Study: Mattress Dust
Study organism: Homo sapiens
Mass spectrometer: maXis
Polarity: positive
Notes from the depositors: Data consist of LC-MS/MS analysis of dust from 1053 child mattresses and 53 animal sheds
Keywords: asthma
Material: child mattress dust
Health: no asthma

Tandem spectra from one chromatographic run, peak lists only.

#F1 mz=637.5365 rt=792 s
283.262	2.2
635.517	7.7
637.537	100.0

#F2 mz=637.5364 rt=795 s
311.291	1.2
634.516	1.2
635.519	3.8
637.537	100.0

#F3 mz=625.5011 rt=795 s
623.515	2.7
625.501	100.0

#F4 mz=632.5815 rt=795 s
255.230	20.6
283.263	100.0
284.266	22.9
285.267	4.8

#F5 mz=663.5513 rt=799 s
310.278	2.9
663.551	100.0

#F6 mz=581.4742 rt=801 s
581.473	100.0

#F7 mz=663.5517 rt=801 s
309.274	2.0
310.285	1.8
663.552	100.0

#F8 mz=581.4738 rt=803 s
581.474	100.0
581.913	2.7

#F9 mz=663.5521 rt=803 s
310.284	1.3
663.552	100.0

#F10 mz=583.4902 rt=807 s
581.473	10.0
583.490	100.0

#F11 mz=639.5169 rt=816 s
124.087	5.1
283.262	9.5
284.264	5.5
311.289	4.6
637.534	14.5
639.518	100.0

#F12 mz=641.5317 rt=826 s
283.263	3.9
639.456	3.6
639.510	4.0
641.532	100.0

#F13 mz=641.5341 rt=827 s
283.260	2.1
311.293	1.8
639.508	3.0
641.533	100.0

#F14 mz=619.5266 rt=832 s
281.247	12.1
310.313	7.8
619.527	100.0

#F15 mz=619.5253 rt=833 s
281.247	10.0
282.252	6.7
617.443	8.6
619.526	100.0

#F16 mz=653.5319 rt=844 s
651.446	2.7
651.552	15.3
653.532	100.0

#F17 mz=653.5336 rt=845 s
651.476	1.8
651.553	19.5
653.534	100.0

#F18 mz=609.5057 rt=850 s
607.524	15.5
609.505	100.0

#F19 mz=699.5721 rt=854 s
158.963	5.0
226.950	18.3
362.925	4.6
699.573	100.0
